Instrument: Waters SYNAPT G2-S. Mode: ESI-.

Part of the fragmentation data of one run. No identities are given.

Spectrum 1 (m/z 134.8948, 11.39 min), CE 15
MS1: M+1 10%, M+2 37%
64.9145:76 99.9242:76 134.8926:100

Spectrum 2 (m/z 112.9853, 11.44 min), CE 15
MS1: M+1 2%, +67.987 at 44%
80.7942:40 99.9257:89 99.9300:100 99.9686:90

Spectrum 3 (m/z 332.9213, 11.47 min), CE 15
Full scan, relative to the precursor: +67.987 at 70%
113.0376:84 116.9301:54 265.1494:100

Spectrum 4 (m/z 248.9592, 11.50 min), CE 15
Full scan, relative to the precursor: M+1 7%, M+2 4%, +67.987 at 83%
112.9865:100 171.0596:37 205.1607:70 208.0971:21

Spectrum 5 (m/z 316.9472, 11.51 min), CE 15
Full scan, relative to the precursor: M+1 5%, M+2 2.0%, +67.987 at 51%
53.9042:55 112.9857:27 121.0065:58 167.0348:28 177.0536:49 202.0364:37 232.0526:52 233.0578:61 235.9917:22 272.9946:22 277.2231:100 286.8085:54 293.9926:22

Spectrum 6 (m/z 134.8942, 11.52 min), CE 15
99.9262:73 134.8965:100

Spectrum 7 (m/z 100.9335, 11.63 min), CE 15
52.4889:17 100.9328:100

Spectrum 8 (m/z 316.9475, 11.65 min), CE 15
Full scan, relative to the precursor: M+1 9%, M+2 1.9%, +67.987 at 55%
74.8553:100 112.9858:39 256.9782:45 300.3094:53

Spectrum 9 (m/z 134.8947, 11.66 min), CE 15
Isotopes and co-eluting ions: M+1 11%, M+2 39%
99.9268:100

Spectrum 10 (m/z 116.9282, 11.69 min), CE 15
92.0244:51 94.0608:26 99.9237:23 99.9280:22 116.9281:100

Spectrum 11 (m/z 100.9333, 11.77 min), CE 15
83.9305:43 100.9318:100

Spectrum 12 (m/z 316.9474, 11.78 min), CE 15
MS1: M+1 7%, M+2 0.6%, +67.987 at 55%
112.9848:40 115.9212:100 132.0576:32 136.8952:44 162.0323:50 169.1263:28 199.8464:70 232.9256:30 252.8151:56 277.2179:36

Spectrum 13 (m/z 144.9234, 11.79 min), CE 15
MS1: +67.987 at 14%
105.0325:100

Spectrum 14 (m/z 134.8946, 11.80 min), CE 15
101.9243:27 134.8966:100

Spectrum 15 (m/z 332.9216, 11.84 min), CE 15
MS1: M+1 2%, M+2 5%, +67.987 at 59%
54.0330:26 54.9415:100 112.9834:26 116.9279:36 163.0329:29 223.1662:36 226.9624:26 247.0974:29 247.9930:59 249.0413:62 251.0977:43 251.1288:43 281.0966:52 289.0151:59 305.0661:43

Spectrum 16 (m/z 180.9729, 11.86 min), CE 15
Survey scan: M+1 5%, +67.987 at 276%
116.9276:81 119.0496:100 129.0347:76

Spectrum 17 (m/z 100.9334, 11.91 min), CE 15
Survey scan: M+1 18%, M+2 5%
84.9311:29 100.9314:100

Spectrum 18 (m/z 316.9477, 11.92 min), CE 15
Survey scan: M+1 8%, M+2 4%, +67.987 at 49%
110.0721:88 112.9870:96 117.0570:81 138.9086:73 159.0302:58 180.9664:69 232.7890:100

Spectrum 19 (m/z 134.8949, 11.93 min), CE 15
89.8864:23 134.8924:100 134.8964:36

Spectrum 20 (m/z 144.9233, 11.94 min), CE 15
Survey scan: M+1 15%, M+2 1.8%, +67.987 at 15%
100.9348:100

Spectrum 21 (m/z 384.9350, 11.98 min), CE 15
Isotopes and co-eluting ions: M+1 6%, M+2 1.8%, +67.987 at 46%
112.9857:100 134.8988:31 153.0147:81 180.9739:47 181.0504:31 197.9012:31 225.1505:29 236.0869:47 259.2065:29 338.1885:67

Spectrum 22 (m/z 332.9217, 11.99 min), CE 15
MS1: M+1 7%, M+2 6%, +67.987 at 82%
112.9870:49 200.8634:66 210.5406:32 265.0484:100 265.5912:32

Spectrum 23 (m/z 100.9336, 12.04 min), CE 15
83.9294:21 85.9298:33 100.9315:100

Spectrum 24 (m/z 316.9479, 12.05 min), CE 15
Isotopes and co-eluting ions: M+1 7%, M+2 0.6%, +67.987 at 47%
100.9248:47 112.9859:100 138.9119:53 186.0687:26 236.0331:65 247.0888:51

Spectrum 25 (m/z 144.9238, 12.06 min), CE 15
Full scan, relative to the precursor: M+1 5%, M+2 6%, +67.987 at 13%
99.9248:100

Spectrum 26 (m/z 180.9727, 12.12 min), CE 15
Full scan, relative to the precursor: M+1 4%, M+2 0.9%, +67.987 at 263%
89.9625:47 93.9579:72 109.1460:81 124.9462:100 150.0070:91

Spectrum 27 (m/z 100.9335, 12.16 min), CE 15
83.9293:45 83.9325:27 100.9337:100

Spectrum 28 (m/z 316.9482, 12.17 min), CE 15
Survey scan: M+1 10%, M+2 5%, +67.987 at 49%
100.9328:45 112.9859:100 148.0020:34 167.0324:39 210.8827:45 287.9971:55

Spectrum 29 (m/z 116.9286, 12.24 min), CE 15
99.9237:100 99.9278:21 100.9248:42 116.9292:55

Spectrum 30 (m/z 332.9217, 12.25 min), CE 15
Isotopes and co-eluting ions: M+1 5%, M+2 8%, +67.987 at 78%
129.0215:65 235.1296:70 261.1258:91 265.1496:100 265.7747:61

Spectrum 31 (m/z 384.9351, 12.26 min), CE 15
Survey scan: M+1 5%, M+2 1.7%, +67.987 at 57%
90.1276:33 112.9844:69 116.9268:35 117.9288:30 138.9101:100 142.9969:33 148.9753:40 167.7925:29 206.8946:40 236.8398:35 236.9050:29 269.0055:48 272.0607:37 283.2614:52 317.1064:33 350.9955:50

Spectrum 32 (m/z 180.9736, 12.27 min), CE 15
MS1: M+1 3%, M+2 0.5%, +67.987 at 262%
79.9576:94 108.8653:100 128.7215:100

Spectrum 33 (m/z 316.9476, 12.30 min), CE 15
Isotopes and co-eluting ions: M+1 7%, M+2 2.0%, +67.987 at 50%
97.8730:79 112.9859:44 138.9127:67 190.8822:38 249.0540:100

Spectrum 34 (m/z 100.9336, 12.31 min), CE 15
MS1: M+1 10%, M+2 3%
83.9320:100 100.9338:43

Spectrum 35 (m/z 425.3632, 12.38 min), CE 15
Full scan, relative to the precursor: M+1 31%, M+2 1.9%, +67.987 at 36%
51.0370:41 81.0343:53 83.0501:76 84.0534:57 96.9587:45 173.0220:65 177.0893:100 188.9373:41 198.8757:38 209.0779:59 295.2979:46 323.1656:41 339.6774:51 381.1131:84 381.3781:81 407.1370:59 423.1977:100

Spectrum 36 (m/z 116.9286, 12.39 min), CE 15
99.9259:100 102.3148:35 116.9268:49

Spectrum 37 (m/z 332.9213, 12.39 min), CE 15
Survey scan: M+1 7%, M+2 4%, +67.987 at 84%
112.9846:100 116.9304:24 119.9972:22 135.0061:36 147.0313:24 179.9386:21 210.0132:22 229.1234:33 233.0484:30 265.0475:37 293.0293:36 313.2549:25

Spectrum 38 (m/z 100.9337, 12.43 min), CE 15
65.8674:44 100.9342:100

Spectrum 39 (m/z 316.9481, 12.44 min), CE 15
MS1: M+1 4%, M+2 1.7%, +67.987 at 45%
78.0668:21 80.9658:21 112.9859:100 136.8920:21 198.0273:39 201.0927:24 218.9736:58

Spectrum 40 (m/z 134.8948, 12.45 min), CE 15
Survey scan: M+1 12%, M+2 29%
50.3537:28 65.8340:100 100.9266:43 134.8950:80

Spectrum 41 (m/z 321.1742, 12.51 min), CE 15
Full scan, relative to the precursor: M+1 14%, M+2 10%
79.9557:87 80.9634:80 96.9569:33 112.9506:50 116.9277:37 150.0191:35 179.9958:61 183.0106:80 193.8628:33 219.0081:54 237.0585:43 239.8351:39 240.7803:37 255.2339:46 269.7707:48 281.0700:48 321.1728:100

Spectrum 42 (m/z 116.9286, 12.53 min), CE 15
58.1574:52 99.9267:100 101.9231:26

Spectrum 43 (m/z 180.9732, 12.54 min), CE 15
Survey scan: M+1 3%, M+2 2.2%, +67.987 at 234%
52.9930:100 83.0255:59 90.9977:79 116.9292:62 138.0159:66

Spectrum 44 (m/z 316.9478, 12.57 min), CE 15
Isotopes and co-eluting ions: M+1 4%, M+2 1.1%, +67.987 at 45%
112.9869:47 141.0907:100 180.9767:59 186.9992:67 205.1286:82 207.9626:59 248.7410:53

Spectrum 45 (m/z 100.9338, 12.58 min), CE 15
83.9310:100 100.9340:58

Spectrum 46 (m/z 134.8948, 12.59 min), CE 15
96.2292:12 99.9236:22 119.9017:9 134.8950:100

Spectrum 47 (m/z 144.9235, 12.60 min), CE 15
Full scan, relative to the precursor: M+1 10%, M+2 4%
101.1578:100

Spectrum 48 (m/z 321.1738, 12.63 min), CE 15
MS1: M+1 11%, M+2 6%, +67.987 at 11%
80.9643:94 102.0193:40 102.9576:46 116.9268:43 125.0854:46 128.9908:94 132.9033:35 136.8896:36 137.0426:100 178.9941:44 183.0110:30 193.1608:40 205.0159:36 237.0593:25 238.8336:24 239.0757:27 250.0851:44 279.9210:32 321.1721:69

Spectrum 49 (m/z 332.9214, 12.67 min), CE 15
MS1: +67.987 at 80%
99.9259:60 123.0836:67 135.9708:38 142.9717:85 151.9028:77 159.9383:80 179.9691:77 230.9753:45 244.0228:100 265.0456:83 265.1445:34 265.1524:91 268.2412:77 273.9937:55

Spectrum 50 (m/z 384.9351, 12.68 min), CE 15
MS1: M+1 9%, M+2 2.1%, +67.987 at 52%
79.9550:17 83.0249:25 84.0213:12 101.9333:22 112.9858:100 116.9268:19 132.9074:23 139.9090:20 170.0009:40 197.0592:17 231.9518:15 234.0014:15 241.0849:12 311.1672:28 321.1702:13

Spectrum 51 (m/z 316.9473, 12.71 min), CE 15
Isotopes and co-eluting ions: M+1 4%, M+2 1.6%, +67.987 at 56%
100.1313:37 112.9865:100 182.2052:20 220.0730:45 250.1249:15 252.9442:16

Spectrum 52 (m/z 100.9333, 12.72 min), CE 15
74.6285:40 81.2213:45 99.0178:48 100.9328:100

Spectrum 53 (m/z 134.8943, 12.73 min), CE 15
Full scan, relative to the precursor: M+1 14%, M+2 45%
99.9259:67 100.9255:23 134.8955:100

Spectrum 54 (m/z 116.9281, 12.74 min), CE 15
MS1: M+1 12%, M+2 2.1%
99.9266:100 101.0726:46 101.9248:30 116.9297:32

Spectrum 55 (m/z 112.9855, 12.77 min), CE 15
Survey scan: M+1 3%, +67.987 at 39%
75.8588:88 99.9294:100 100.0691:64

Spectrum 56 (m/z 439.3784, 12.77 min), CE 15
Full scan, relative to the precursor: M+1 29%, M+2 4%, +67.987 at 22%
97.9006:57 100.9341:84 116.9280:49 134.8958:46 135.9218:41 138.9106:62 139.1266:57 175.0902:48 204.9040:100 206.8983:70 245.1047:49 396.3958:51 400.8262:76 401.7661:51 426.1858:57 439.3789:85

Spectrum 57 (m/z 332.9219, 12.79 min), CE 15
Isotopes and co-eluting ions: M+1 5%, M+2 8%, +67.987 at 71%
88.0408:100 112.9890:39 166.0655:52 185.8820:57 192.9760:35 196.0478:57 215.0694:100 221.9690:33

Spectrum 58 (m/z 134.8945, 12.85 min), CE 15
79.0455:15 91.8976:19 99.9271:92 109.0318:59 118.9066:40 134.8954:100

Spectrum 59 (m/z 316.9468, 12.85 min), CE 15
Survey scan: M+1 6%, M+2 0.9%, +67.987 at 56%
61.9866:44 99.9266:93 112.9848:79 147.0455:72 155.8599:84 165.0388:100 271.2319:37 303.0390:60

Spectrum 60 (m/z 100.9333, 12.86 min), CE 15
83.9310:61 100.9323:100
